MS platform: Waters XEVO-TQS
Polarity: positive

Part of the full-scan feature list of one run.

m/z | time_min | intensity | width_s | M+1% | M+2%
534.007 | 8.26 | 1.9e7 | 247 | - | -
534.199 | 8.26 | 1.7e7 | 229 | - | -
533.687 | 8.26 | 1.7e7 | 155 | - | -
754.184 | 8.26 | 1.3e7 | 110 | - | -
621.822 | 8.29 | 1.7e7 | 174 | - | -
149.848 | 8.29 | 1.6e7 | 103 | - | -
490.035 | 8.29 | 1.6e7 | 167 | - | -
709.701 | 8.29 | 1.4e7 | 132 | - | -
753.992 | 8.31 | 1.4e7 | 126 | - | -
710.277 | 8.31 | 1.3e7 | 128 | - | -
577.914 | 8.33 | 1.9e7 | 222 | - | -
117.717 | 8.33 | 1.8e7 | 158 | - | -
710.149 | 8.34 | 1.4e7 | 160 | - | -
578.298 | 8.36 | 1.5e7 | 175 | - | -
577.722 | 8.38 | 1.8e7 | 234 | - | -
577.850 | 8.38 | 1.8e7 | 238 | - | -
666.049 | 8.40 | 1.5e7 | 157 | - | -
446.000 | 8.43 | 1.3e7 | 135 | - | -
445.808 | 8.43 | 1.3e7 | 114 | - | -
534.071 | 8.45 | 2.0e7 | 218 | - | -
533.943 | 8.47 | 1.9e7 | 249 | - | -
150.104 | 8.47 | 1.8e7 | 107 | - | -
665.985 | 8.47 | 1.6e7 | 174 | - | -
534.327 | 8.47 | 1.5e7 | 149 | - | -
665.793 | 8.47 | 1.4e7 | 135 | - | -
621.566 | 8.47 | 1.4e7 | 87 | - | -
622.014 | 8.48 | 1.7e7 | 250 | - | -
622.206 | 8.50 | 1.5e7 | 169 | - | -
578.234 | 8.52 | 1.8e7 | 164 | - | -
533.559 | 8.52 | 1.3e7 | 108 | - | -
149.656 | 8.54 | 1.4e7 | 79 | - | -
709.765 | 8.55 | 1.4e7 | 157 | - | -
665.729 | 8.55 | 1.4e7 | 133 | - | -
534.135 | 8.57 | 1.9e7 | 224 | - | -
578.042 | 8.57 | 1.8e7 | 243 | - | -
150.232 | 8.57 | 1.3e7 | 97 | - | -
150.168 | 8.61 | 1.7e7 | 108 | - | -
489.779 | 8.61 | 1.6e7 | 165 | - | -
489.907 | 8.61 | 1.6e7 | 217 | - | -
490.227 | 8.61 | 1.5e7 | 139 | - | -
489.651 | 8.61 | 1.4e7 | 131 | - | -
490.291 | 8.61 | 1.3e7 | 108 | - | -
578.170 | 8.63 | 1.9e7 | 181 | - | -
533.751 | 8.63 | 1.7e7 | 219 | - | -
149.784 | 8.63 | 1.5e7 | 98 | - | -
445.744 | 8.63 | 1.3e7 | 88 | - | -
446.192 | 8.63 | 1.3e7 | 115 | - | -
666.113 | 8.64 | 1.6e7 | 160 | - | -
666.177 | 8.64 | 1.5e7 | 132 | - | -
149.976 | 8.66 | 1.6e7 | 107 | - | -
621.758 | 8.68 | 1.6e7 | 175 | - | -
445.936 | 8.68 | 1.4e7 | 137 | - | -
666.241 | 8.68 | 1.4e7 | 129 | - | -
533.879 | 8.71 | 1.8e7 | 239 | - | -
621.886 | 8.73 | 1.7e7 | 199 | - | -
533.815 | 8.73 | 1.7e7 | 251 | - | -
178.906 | 8.78 | 2.0e7 | 128 | - | -
622.078 | 8.80 | 1.8e7 | 239 | - | -
178.650 | 8.80 | 1.7e7 | 106 | - | -
149.720 | 8.80 | 1.4e7 | 107 | - | -
753.928 | 8.80 | 1.3e7 | 129 | - | -
489.843 | 8.82 | 1.6e7 | 175 | - | -
665.921 | 8.82 | 1.6e7 | 135 | - | -
489.715 | 8.85 | 1.3e7 | 155 | - | -
577.978 | 8.89 | 2.0e7 | 233 | - | -
178.970 | 8.89 | 1.9e7 | 128 | - | -
178.586 | 8.89 | 1.5e7 | 101 | - | -
577.594 | 8.91 | 1.4e7 | 145 | - | -
149.912 | 8.93 | 1.7e7 | 104 | - | -
150.040 | 8.94 | 1.5e7 | 106 | - | -
178.714 | 8.98 | 1.7e7 | 109 | - | -
178.778 | 9.00 | 1.8e7 | 105 | - | -
533.623 | 9.00 | 1.5e7 | 148 | - | -
490.099 | 9.00 | 1.5e7 | 179 | - | -
179.162 | 9.00 | 1.5e7 | 104 | - | -
178.522 | 9.00 | 1.4e7 | 98 | - | -
490.163 | 9.01 | 1.5e7 | 166 | - | -
179.034 | 9.03 | 1.8e7 | 124 | - | -
612.093 | 9.19 | 1.4e7 | 11 | - | -
611.453 | 9.21 | 1.8e7 | 12 | - | -
611.517 | 9.21 | 1.7e7 | 16 | - | -
612.029 | 9.21 | 1.6e7 | 13 | - | -
611.389 | 9.21 | 1.5e7 | 14 | - | -
459.697 | 9.21 | 1.3e7 | 11 | - | -
611.773 | 9.23 | 1.8e7 | 19 | - | -
611.133 | 9.23 | 1.6e7 | 17 | - | -
611.581 | 9.23 | 1.6e7 | 14 | - | -
611.965 | 9.23 | 1.6e7 | 17 | - | -
611.325 | 9.24 | 1.6e7 | 19 | - | -
683.843 | 9.26 | 1.3e8 | 101 | - | -
683.907 | 9.26 | 1.3e8 | 23 | - | -
683.587 | 9.26 | 1.3e8 | 77 | - | -
684.227 | 9.26 | 1.2e8 | 20 | - | -
686.531 | 9.26 | 4.6e7 | 18 | - | -
686.467 | 9.26 | 4.2e7 | 19 | - | -
687.235 | 9.26 | 2.8e7 | 18 | - | -
687.683 | 9.26 | 2.1e7 | 15 | - | -
688.003 | 9.26 | 1.7e7 | 12 | - | -
688.131 | 9.26 | 1.5e7 | 8 | - | -
683.651 | 9.28 | 1.3e8 | 96 | - | -
683.715 | 9.28 | 1.3e8 | 99 | - | -
683.779 | 9.28 | 1.3e8 | 94 | - | -
683.523 | 9.28 | 1.3e8 | 23 | - | -
683.395 | 9.28 | 1.3e8 | 20 | - | -
683.331 | 9.28 | 1.2e8 | 18 | - | -
684.483 | 9.28 | 1.2e8 | 19 | - | -
684.675 | 9.28 | 1.2e8 | 19 | - | -
684.611 | 9.28 | 1.1e8 | 19 | - | -
684.803 | 9.28 | 1.1e8 | 19 | - | -
684.867 | 9.28 | 1.1e8 | 20 | - | -
684.931 | 9.28 | 1.1e8 | 18 | - | -
684.547 | 9.28 | 1.1e8 | 22 | - | -
685.059 | 9.28 | 9.4e7 | 18 | - | -
685.827 | 9.28 | 9.2e7 | 17 | - | -
685.315 | 9.28 | 9.0e7 | 19 | - | -
685.699 | 9.28 | 8.8e7 | 19 | - | -
685.187 | 9.28 | 8.7e7 | 18 | - | -
685.123 | 9.28 | 8.6e7 | 18 | - | -
685.507 | 9.28 | 8.5e7 | 19 | - | -
685.251 | 9.28 | 8.3e7 | 19 | - | -
686.019 | 9.28 | 7.7e7 | 19 | - | -
686.211 | 9.28 | 6.1e7 | 19 | - | -
686.147 | 9.28 | 6.1e7 | 21 | - | -
686.339 | 9.28 | 4.6e7 | 20 | - | -
686.979 | 9.28 | 4.2e7 | 19 | - | -
686.915 | 9.28 | 4.0e7 | 18 | - | -
687.299 | 9.28 | 2.6e7 | 20 | - | -
687.363 | 9.28 | 2.5e7 | 15 | - | -
687.619 | 9.28 | 2.1e7 | 13 | - | -
687.491 | 9.28 | 2.1e7 | 15 | - | -
687.555 | 9.28 | 2.0e7 | 13 | - | -
687.875 | 9.28 | 2.0e7 | 12 | - | -
687.939 | 9.28 | 1.9e7 | 14 | - | -
688.067 | 9.28 | 1.7e7 | 8 | - | -
683.971 | 9.30 | 1.3e8 | 22 | - | -
757.577 | 9.30 | 1.3e8 | 28 | - | -
757.641 | 9.30 | 1.3e8 | 28 | - | -
684.035 | 9.30 | 1.3e8 | 20 | - | -
684.355 | 9.30 | 1.2e8 | 18 | - | -
684.291 | 9.30 | 1.1e8 | 19 | - | -
684.739 | 9.30 | 1.1e8 | 19 | - | -
684.419 | 9.30 | 1.1e8 | 20 | - | -
685.763 | 9.30 | 8.9e7 | 21 | - | -
685.443 | 9.30 | 8.6e7 | 20 | - | -
685.891 | 9.30 | 8.3e7 | 18 | - | -
685.955 | 9.30 | 8.3e7 | 18 | - | -
683.203 | 9.30 | 5.5e7 | 18 | - | -
686.275 | 9.30 | 5.3e7 | 19 | - | -
686.595 | 9.30 | 4.4e7 | 18 | - | -
686.403 | 9.30 | 4.3e7 | 21 | - | -
686.723 | 9.30 | 4.2e7 | 19 | - | -
686.659 | 9.30 | 4.2e7 | 18 | - | -
686.851 | 9.30 | 4.2e7 | 19 | - | -
686.787 | 9.30 | 4.0e7 | 18 | - | -
687.043 | 9.30 | 3.4e7 | 20 | - | -
687.427 | 9.30 | 2.4e7 | 13 | - | -
687.747 | 9.30 | 2.2e7 | 13 | - | -
687.811 | 9.30 | 2.1e7 | 15 | - | -
757.769 | 9.31 | 1.3e8 | 29 | - | -
757.705 | 9.31 | 1.3e8 | 28 | - | -
757.449 | 9.31 | 1.3e8 | 25 | - | -
757.513 | 9.31 | 1.3e8 | 28 | - | -
757.833 | 9.31 | 1.3e8 | 28 | - | -
683.459 | 9.31 | 1.3e8 | 22 | - | -
758.089 | 9.31 | 1.3e8 | 22 | - | -
758.025 | 9.31 | 1.3e8 | 24 | - | -
757.961 | 9.31 | 1.3e8 | 25 | - | -
757.897 | 9.31 | 1.3e8 | 28 | - | -
684.099 | 9.31 | 1.3e8 | 19 | - | -
684.163 | 9.31 | 1.2e8 | 22 | - | -
684.995 | 9.31 | 1.0e8 | 19 | - | -
685.635 | 9.31 | 9.0e7 | 18 | - | -
685.571 | 9.31 | 8.9e7 | 21 | - | -
685.379 | 9.31 | 8.7e7 | 19 | - | -
683.267 | 9.31 | 8.6e7 | 20 | - | -
686.083 | 9.31 | 6.9e7 | 20 | - | -
687.107 | 9.31 | 3.1e7 | 19 | - | -
687.171 | 9.31 | 2.8e7 | 20 | - | -
683.139 | 9.31 | 2.4e7 | 15 | - | -
487.667 | 9.31 | 1.8e7 | 15 | - | -
387.755 | 9.31 | 1.4e7 | 53 | - | -
758.601 | 9.33 | 1.3e8 | 21 | - | -
758.473 | 9.33 | 1.3e8 | 20 | - | -
757.385 | 9.33 | 1.3e8 | 22 | - | -
267.681 | 9.33 | 1.5e7 | 35 | - | -
758.793 | 9.35 | 1.3e8 | 21 | - | -
758.729 | 9.35 | 1.3e8 | 20 | - | -
758.665 | 9.35 | 1.3e8 | 21 | - | -
759.689 | 9.35 | 1.3e8 | 19 | - | -
758.857 | 9.35 | 1.3e8 | 20 | - | -
758.985 | 9.35 | 1.3e8 | 19 | - | -
758.921 | 9.35 | 1.3e8 | 20 | - | -
758.537 | 9.35 | 1.3e8 | 20 | - | -
757.321 | 9.35 | 1.3e8 | 20 | - | -
758.409 | 9.35 | 1.3e8 | 21 | - | -
758.345 | 9.35 | 1.3e8 | 21 | - | -
758.281 | 9.35 | 1.3e8 | 21 | - | -
758.217 | 9.35 | 1.3e8 | 21 | - | -
758.153 | 9.35 | 1.3e8 | 21 | - | -
760.329 | 9.35 | 9.4e7 | 16 | - | -
760.649 | 9.35 | 8.7e7 | 17 | - | -
761.481 | 9.35 | 4.4e7 | 16 | - | -
762.121 | 9.35 | 3.0e7 | 16 | - | -
798.220 | 9.35 | 2.0e7 | 19 | - | -
762.761 | 9.35 | 1.7e7 | 12 | - | -
759.561 | 9.37 | 1.3e8 | 18 | - | -
759.753 | 9.37 | 1.3e8 | 18 | - | -
759.177 | 9.37 | 1.3e8 | 18 | - | -
759.433 | 9.37 | 1.3e8 | 17 | - | -
759.113 | 9.37 | 1.3e8 | 18 | - | -
757.257 | 9.37 | 1.3e8 | 16 | - | -
760.073 | 9.37 | 1.3e8 | 15 | - | -
760.201 | 9.37 | 1.1e8 | 16 | - | -
760.265 | 9.37 | 1.1e8 | 16 | - | -
760.393 | 9.37 | 8.8e7 | 17 | - | -
760.521 | 9.37 | 8.5e7 | 16 | - | -
760.905 | 9.37 | 8.0e7 | 16 | - | -
761.161 | 9.37 | 6.0e7 | 15 | - | -
761.609 | 9.37 | 4.4e7 | 15 | - | -
761.801 | 9.37 | 4.2e7 | 15 | - | -
761.545 | 9.37 | 4.2e7 | 16 | - | -
761.737 | 9.37 | 4.1e7 | 17 | - | -
761.865 | 9.37 | 4.0e7 | 16 | - | -
798.348 | 9.37 | 3.0e7 | 18 | - | -
799.244 | 9.37 | 2.9e7 | 17 | - | -
762.185 | 9.37 | 2.7e7 | 15 | - | -
799.692 | 9.37 | 2.6e7 | 17 | - | -
800.332 | 9.37 | 2.3e7 | 11 | - | -
800.268 | 9.37 | 2.1e7 | 11 | - | -
800.844 | 9.37 | 1.9e7 | 12 | - | -
762.505 | 9.37 | 1.9e7 | 8 | - | -
759.625 | 9.38 | 1.3e8 | 19 | - | -
759.817 | 9.38 | 1.3e8 | 18 | - | -
759.369 | 9.38 | 1.3e8 | 18 | - | -
759.497 | 9.38 | 1.3e8 | 18 | - | -
759.881 | 9.38 | 1.3e8 | 18 | - | -
759.945 | 9.38 | 1.3e8 | 18 | - | -
760.009 | 9.38 | 1.3e8 | 17 | - | -
757.193 | 9.38 | 9.4e7 | 16 | - | -
760.777 | 9.38 | 9.0e7 | 15 | - | -
760.457 | 9.38 | 8.0e7 | 17 | - | -
761.097 | 9.38 | 6.6e7 | 15 | - | -
761.225 | 9.38 | 5.4e7 | 15 | - | -
757.129 | 9.38 | 5.3e7 | 17 | - | -
761.289 | 9.38 | 5.3e7 | 16 | - | -
761.673 | 9.38 | 4.3e7 | 15 | - | -
798.540 | 9.38 | 3.9e7 | 15 | - | -
798.924 | 9.38 | 3.8e7 | 14 | - | -
798.732 | 9.38 | 3.7e7 | 15 | - | -
798.796 | 9.38 | 3.7e7 | 15 | - | -
798.668 | 9.38 | 3.6e7 | 14 | - | -
798.476 | 9.38 | 3.6e7 | 15 | - | -
798.604 | 9.38 | 3.5e7 | 16 | - | -
798.860 | 9.38 | 3.4e7 | 15 | - | -
798.412 | 9.38 | 3.3e7 | 17 | - | -
798.988 | 9.38 | 3.3e7 | 16 | - | -
799.500 | 9.38 | 3.1e7 | 14 | - | -
799.052 | 9.38 | 3.1e7 | 19 | - | -
800.588 | 9.38 | 3.0e7 | 12 | - | -
799.308 | 9.38 | 2.9e7 | 16 | - | -
799.372 | 9.38 | 2.9e7 | 15 | - | -
799.436 | 9.38 | 2.9e7 | 14 | - | -
799.180 | 9.38 | 2.9e7 | 15 | - | -
799.628 | 9.38 | 2.8e7 | 14 | - | -
799.756 | 9.38 | 2.6e7 | 17 | - | -
798.284 | 9.38 | 2.6e7 | 17 | - | -
800.524 | 9.38 | 2.6e7 | 12 | - | -
762.249 | 9.38 | 2.5e7 | 14 | - | -
800.396 | 9.38 | 2.5e7 | 12 | - | -
799.884 | 9.38 | 2.5e7 | 15 | - | -
800.012 | 9.38 | 2.4e7 | 13 | - | -
799.948 | 9.38 | 2.4e7 | 14 | - | -
800.460 | 9.38 | 2.4e7 | 13 | - | -
800.908 | 9.38 | 2.4e7 | 10 | - | -
800.780 | 9.38 | 2.3e7 | 15 | - | -
800.076 | 9.38 | 2.3e7 | 13 | - | -
800.652 | 9.38 | 2.2e7 | 11 | - | -
800.204 | 9.38 | 2.1e7 | 15 | - | -
801.036 | 9.38 | 2.1e7 | 10 | - | -
757.065 | 9.38 | 2.1e7 | 13 | - | -
800.716 | 9.38 | 2.1e7 | 12 | - | -
516.469 | 9.38 | 1.9e7 | 18 | - | -
762.825 | 9.38 | 1.8e7 | 8 | - | -
762.953 | 9.38 | 1.6e7 | 7 | - | -
801.100 | 9.38 | 1.6e7 | 5 | - | -
759.049 | 9.40 | 1.3e8 | 18 | - | -
759.241 | 9.40 | 1.3e8 | 17 | - | -
759.305 | 9.40 | 1.3e8 | 18 | - | -
760.713 | 9.40 | 8.6e7 | 16 | - | -
760.841 | 9.40 | 8.3e7 | 16 | - | -
760.585 | 9.40 | 8.1e7 | 17 | - | -
760.969 | 9.40 | 8.1e7 | 15 | - | -
761.033 | 9.40 | 7.0e7 | 15 | - | -
761.353 | 9.40 | 4.7e7 | 16 | - | -
761.417 | 9.40 | 4.4e7 | 15 | - | -
761.929 | 9.40 | 4.2e7 | 15 | - | -
761.993 | 9.40 | 3.6e7 | 16 | - | -
762.057 | 9.40 | 3.5e7 | 14 | - | -
799.116 | 9.40 | 3.0e7 | 17 | - | -
799.564 | 9.40 | 2.8e7 | 16 | - | -
799.820 | 9.40 | 2.5e7 | 18 | - | -
516.021 | 9.40 | 2.4e7 | 40 | - | -
800.972 | 9.40 | 2.2e7 | 10 | - | -
762.313 | 9.40 | 2.2e7 | 13 | - | -
762.377 | 9.40 | 1.9e7 | 13 | - | -
762.633 | 9.40 | 1.9e7 | 10 | - | -
762.697 | 9.40 | 1.7e7 | 10 | - | -
762.889 | 9.40 | 1.6e7 | 6 | - | -
760.137 | 9.42 | 1.2e8 | 16 | - | -
800.140 | 9.42 | 2.1e7 | 13 | - | -
762.441 | 9.42 | 1.8e7 | 6 | - | -
762.569 | 9.42 | 1.7e7 | 8 | - | -
516.405 | 9.45 | 2.0e7 | 38 | - | -
831.182 | 9.47 | 5.7e7 | 14 | - | -
831.631 | 9.49 | 1.3e8 | 17 | - | -
831.887 | 9.49 | 1.3e8 | 16 | - | -
831.695 | 9.49 | 1.3e8 | 17 | - | -
831.567 | 9.49 | 1.3e8 | 16 | - | -
832.015 | 9.49 | 1.3e8 | 16 | - | -
832.591 | 9.49 | 1.2e8 | 16 | - | -
832.143 | 9.49 | 1.2e8 | 16 | - | -
832.079 | 9.49 | 1.2e8 | 16 | - | -
832.783 | 9.49 | 1.2e8 | 16 | - | -
832.719 | 9.49 | 1.2e8 | 16 | - | -
831.375 | 9.49 | 1.2e8 | 16 | - | -
832.463 | 9.49 | 1.2e8 | 16 | - | -
832.911 | 9.49 | 1.2e8 | 15 | - | -
831.311 | 9.49 | 1.1e8 | 15 | - | -
832.975 | 9.49 | 1.1e8 | 16 | - | -
833.679 | 9.49 | 1.1e8 | 16 | - | -
833.359 | 9.49 | 1.1e8 | 16 | - | -
833.807 | 9.49 | 1.0e8 | 16 | - | -
833.231 | 9.49 | 1.0e8 | 16 | - | -
833.423 | 9.49 | 9.9e7 | 16 | - | -
834.383 | 9.49 | 6.8e7 | 16 | - | -
834.639 | 9.49 | 6.7e7 | 14 | - | -
834.447 | 9.49 | 6.0e7 | 15 | - | -
834.831 | 9.49 | 5.9e7 | 16 | - | -
835.151 | 9.49 | 4.4e7 | 14 | - | -
835.279 | 9.49 | 3.6e7 | 17 | - | -
835.343 | 9.49 | 3.4e7 | 15 | - | -
831.119 | 9.49 | 3.3e7 | 17 | - | -
835.599 | 9.49 | 3.1e7 | 15 | - | -
836.047 | 9.49 | 2.3e7 | 14 | - | -
836.175 | 9.49 | 2.1e7 | 10 | - | -
267.809 | 9.49 | 1.8e7 | 91 | - | -
831.823 | 9.51 | 1.3e8 | 16 | - | -
831.951 | 9.51 | 1.3e8 | 16 | - | -
834.703 | 9.51 | 5.9e7 | 15 | - | -
834.575 | 9.51 | 5.9e7 | 15 | - | -
834.895 | 9.51 | 5.7e7 | 15 | - | -
835.215 | 9.51 | 4.0e7 | 15 | - | -
835.407 | 9.51 | 3.5e7 | 15 | - | -
835.727 | 9.51 | 3.1e7 | 14 | - | -
835.471 | 9.51 | 3.0e7 | 15 | - | -
835.535 | 9.51 | 3.0e7 | 15 | - | -
835.919 | 9.51 | 2.8e7 | 14 | - | -
835.983 | 9.51 | 2.6e7 | 15 | - | -
836.111 | 9.51 | 2.3e7 | 12 | - | -
836.239 | 9.51 | 1.6e7 | 8 | - | -
831.055 | 9.51 | 1.6e7 | 10 | - | -
831.503 | 9.52 | 1.3e8 | 16 | - | -
832.335 | 9.52 | 1.2e8 | 16 | - | -
832.271 | 9.52 | 1.2e8 | 16 | - | -
832.655 | 9.52 | 1.2e8 | 16 | - | -
832.399 | 9.52 | 1.2e8 | 16 | - | -
832.847 | 9.52 | 1.2e8 | 16 | - | -
833.743 | 9.52 | 1.1e8 | 16 | - | -
833.295 | 9.52 | 1.1e8 | 16 | - | -
833.615 | 9.52 | 1.0e8 | 16 | - | -
833.039 | 9.52 | 1.0e8 | 16 | - | -
833.167 | 9.52 | 1.0e8 | 15 | - | -
833.935 | 9.52 | 1.0e8 | 16 | - | -
833.487 | 9.52 | 1.0e8 | 16 | - | -
833.871 | 9.52 | 9.9e7 | 16 | - | -
833.103 | 9.52 | 9.9e7 | 16 | - | -
831.247 | 9.52 | 8.3e7 | 16 | - | -
834.127 | 9.52 | 8.0e7 | 14 | - | -
834.191 | 9.52 | 7.8e7 | 16 | - | -
834.255 | 9.52 | 7.0e7 | 15 | - | -
834.319 | 9.52 | 6.6e7 | 15 | - | -
834.767 | 9.52 | 5.9e7 | 16 | - | -
834.511 | 9.52 | 5.7e7 | 15 | - | -
834.959 | 9.52 | 5.0e7 | 16 | - | -
835.087 | 9.52 | 4.2e7 | 16 | - | -
835.791 | 9.52 | 3.3e7 | 15 | - | -
835.663 | 9.52 | 3.1e7 | 15 | - | -
542.263 | 9.52 | 1.8e7 | 20 | - | -
542.071 | 9.52 | 1.8e7 | 19 | - | -
836.303 | 9.52 | 1.5e7 | 7 | - | -
836.431 | 9.52 | 1.5e7 | 5 | - | -
831.759 | 9.54 | 1.3e8 | 16 | - | -
831.439 | 9.54 | 1.3e8 | 16 | - | -
832.207 | 9.54 | 1.2e8 | 16 | - | -
832.527 | 9.54 | 1.2e8 | 16 | - | -
833.551 | 9.54 | 1.0e8 | 16 | - | -
833.999 | 9.54 | 8.8e7 | 16 | - | -
834.063 | 9.54 | 8.3e7 | 16 | - | -
835.023 | 9.54 | 4.7e7 | 17 | - | -
835.855 | 9.54 | 2.7e7 | 15 | - | -
